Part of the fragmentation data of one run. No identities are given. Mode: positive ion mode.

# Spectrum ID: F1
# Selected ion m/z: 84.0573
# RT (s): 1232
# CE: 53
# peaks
56.050:100.00  67.050:21.95  70.894:24.69
74.097:24.50

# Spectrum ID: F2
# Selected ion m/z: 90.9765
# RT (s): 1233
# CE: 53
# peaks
70.671:40.65  73.084:100.00  73.356:41.89
83.734:43.92

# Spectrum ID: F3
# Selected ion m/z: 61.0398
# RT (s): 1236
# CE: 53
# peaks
51.057:2.33  61.040:100.00

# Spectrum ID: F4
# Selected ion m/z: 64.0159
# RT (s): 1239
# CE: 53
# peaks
51.895:93.75  54.936:87.26  61.418:100.00

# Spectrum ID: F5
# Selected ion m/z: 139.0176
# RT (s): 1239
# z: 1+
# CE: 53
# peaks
52.776:82.47  54.267:78.03  68.260:84.81
70.474:81.30  86.282:88.53  100.457:85.30
115.822:100.00

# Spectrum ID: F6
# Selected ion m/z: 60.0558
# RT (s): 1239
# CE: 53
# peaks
60.045:24.33  60.056:100.00  60.081:29.39

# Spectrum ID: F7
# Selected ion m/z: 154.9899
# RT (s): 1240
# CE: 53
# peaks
51.266:79.88  59.485:75.93  81.765:92.43
144.323:100.00

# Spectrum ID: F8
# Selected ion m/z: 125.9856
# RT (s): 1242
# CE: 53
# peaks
55.419:86.20  55.807:80.12  64.159:85.36
66.379:98.42  84.900:100.00

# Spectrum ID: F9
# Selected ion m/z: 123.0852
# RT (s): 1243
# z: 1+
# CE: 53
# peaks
53.039:26.51  69.986:26.32  80.050:100.00
91.952:30.66  96.045:60.64  121.076:25.81

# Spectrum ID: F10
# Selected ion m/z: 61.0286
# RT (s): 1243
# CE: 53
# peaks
55.545:16.85  61.029:100.00

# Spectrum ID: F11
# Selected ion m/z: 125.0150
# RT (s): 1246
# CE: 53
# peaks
96.069:100.00  125.015:78.34

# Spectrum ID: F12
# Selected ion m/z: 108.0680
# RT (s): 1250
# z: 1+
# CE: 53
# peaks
50.756:81.89  51.877:75.26  62.236:94.68
87.525:100.00

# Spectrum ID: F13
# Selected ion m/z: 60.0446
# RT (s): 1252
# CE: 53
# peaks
60.045:22.91  60.056:100.00  60.081:31.45

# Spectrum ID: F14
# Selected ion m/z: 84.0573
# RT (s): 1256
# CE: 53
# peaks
54.241:24.91  56.050:100.00  57.091:28.83

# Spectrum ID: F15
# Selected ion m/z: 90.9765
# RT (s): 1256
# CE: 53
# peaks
56.751:61.87  63.979:69.38  70.226:76.51
70.846:75.24  73.084:100.00

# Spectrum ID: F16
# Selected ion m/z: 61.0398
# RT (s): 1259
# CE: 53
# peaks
52.993:2.35  53.241:1.70  56.340:2.20
61.040:100.00

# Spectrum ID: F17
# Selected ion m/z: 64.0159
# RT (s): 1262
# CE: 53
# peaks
50.486:83.35  60.858:100.00

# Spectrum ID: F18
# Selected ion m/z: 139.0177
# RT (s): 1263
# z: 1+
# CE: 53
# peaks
76.911:75.15  94.690:100.00  95.440:99.90
129.467:85.25

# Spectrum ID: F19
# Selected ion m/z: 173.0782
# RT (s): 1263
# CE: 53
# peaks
86.097:50.24  89.971:42.24  94.087:42.31
173.080:100.00

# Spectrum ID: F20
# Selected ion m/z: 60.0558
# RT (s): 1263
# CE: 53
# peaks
60.045:25.00  60.056:100.00  60.081:31.86

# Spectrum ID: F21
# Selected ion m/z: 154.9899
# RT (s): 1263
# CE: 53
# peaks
50.798:62.06  51.428:51.86  53.239:66.26
57.099:56.10  71.311:76.27  72.938:97.80
104.326:71.34  109.503:66.11  114.091:100.00

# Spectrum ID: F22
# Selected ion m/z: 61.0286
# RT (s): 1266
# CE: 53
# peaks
50.263:11.13  61.029:100.00

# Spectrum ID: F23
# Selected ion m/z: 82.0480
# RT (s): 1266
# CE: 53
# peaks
65.476:100.00

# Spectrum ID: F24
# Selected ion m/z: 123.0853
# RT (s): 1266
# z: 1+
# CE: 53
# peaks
50.675:20.75  53.295:20.76  55.706:22.94
58.610:23.49  69.462:23.68  70.874:24.63
71.386:26.51  72.482:21.74  80.050:56.79
94.354:24.51  96.045:100.00  97.078:31.57
119.810:25.32

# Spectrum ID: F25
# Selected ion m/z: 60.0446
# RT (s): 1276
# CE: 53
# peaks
60.045:24.73  60.056:100.00  60.081:30.20

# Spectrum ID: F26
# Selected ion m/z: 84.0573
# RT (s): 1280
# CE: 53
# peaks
56.040:22.69  56.050:100.00  79.898:27.39

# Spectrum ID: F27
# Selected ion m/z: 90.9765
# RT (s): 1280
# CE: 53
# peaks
57.020:59.28  58.764:71.68  61.721:63.18
63.666:64.45  73.084:100.00

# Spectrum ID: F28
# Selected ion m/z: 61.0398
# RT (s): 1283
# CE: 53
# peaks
52.956:1.66  53.081:1.71  53.992:1.87
61.040:100.00

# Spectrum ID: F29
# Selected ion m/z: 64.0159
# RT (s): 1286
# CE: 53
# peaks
63.419:88.87  64.019:100.00

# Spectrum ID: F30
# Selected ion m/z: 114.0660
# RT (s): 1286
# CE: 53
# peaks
59.945:16.20  114.066:100.00

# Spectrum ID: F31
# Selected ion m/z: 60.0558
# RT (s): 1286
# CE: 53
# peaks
60.045:26.32  60.056:100.00  60.081:32.62

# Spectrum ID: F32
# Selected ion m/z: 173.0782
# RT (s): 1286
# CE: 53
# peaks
53.919:56.49  56.953:53.76  65.944:53.66
86.097:100.00  173.080:71.34

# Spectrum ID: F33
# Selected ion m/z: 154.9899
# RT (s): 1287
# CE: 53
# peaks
60.566:75.40  139.805:100.00

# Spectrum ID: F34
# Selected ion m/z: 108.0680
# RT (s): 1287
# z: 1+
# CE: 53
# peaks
56.458:76.57  66.704:100.00  98.647:96.63

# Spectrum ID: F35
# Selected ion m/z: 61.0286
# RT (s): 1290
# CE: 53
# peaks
50.769:10.10  59.219:10.90  61.029:100.00

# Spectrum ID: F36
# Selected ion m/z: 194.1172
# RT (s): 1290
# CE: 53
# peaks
58.065:15.09  95.049:20.42  107.049:100.00
120.045:18.48  135.045:57.81  194.118:54.69

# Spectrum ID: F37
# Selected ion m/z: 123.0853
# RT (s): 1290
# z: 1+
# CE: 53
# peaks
53.024:35.11  80.050:100.00  91.033:37.89
93.992:41.06  96.045:91.11

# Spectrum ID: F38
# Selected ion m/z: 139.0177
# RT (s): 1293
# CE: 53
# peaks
50.236:73.05  55.392:79.49  57.654:81.93
59.337:100.00  63.616:80.08  71.139:81.10
76.837:81.59

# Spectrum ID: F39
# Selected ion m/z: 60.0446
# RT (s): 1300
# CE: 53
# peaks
60.045:25.59  60.056:100.00  60.081:32.25

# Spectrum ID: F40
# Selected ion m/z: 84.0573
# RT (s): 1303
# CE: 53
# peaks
56.050:100.00  57.070:26.54

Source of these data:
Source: Rattus norvegicus
Acquired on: Thermo Q Exactive Orbitrap
Time: 3 weeks treatment
Treatment: vehicle (saline)
Health: control (group housed)
Material: serum
This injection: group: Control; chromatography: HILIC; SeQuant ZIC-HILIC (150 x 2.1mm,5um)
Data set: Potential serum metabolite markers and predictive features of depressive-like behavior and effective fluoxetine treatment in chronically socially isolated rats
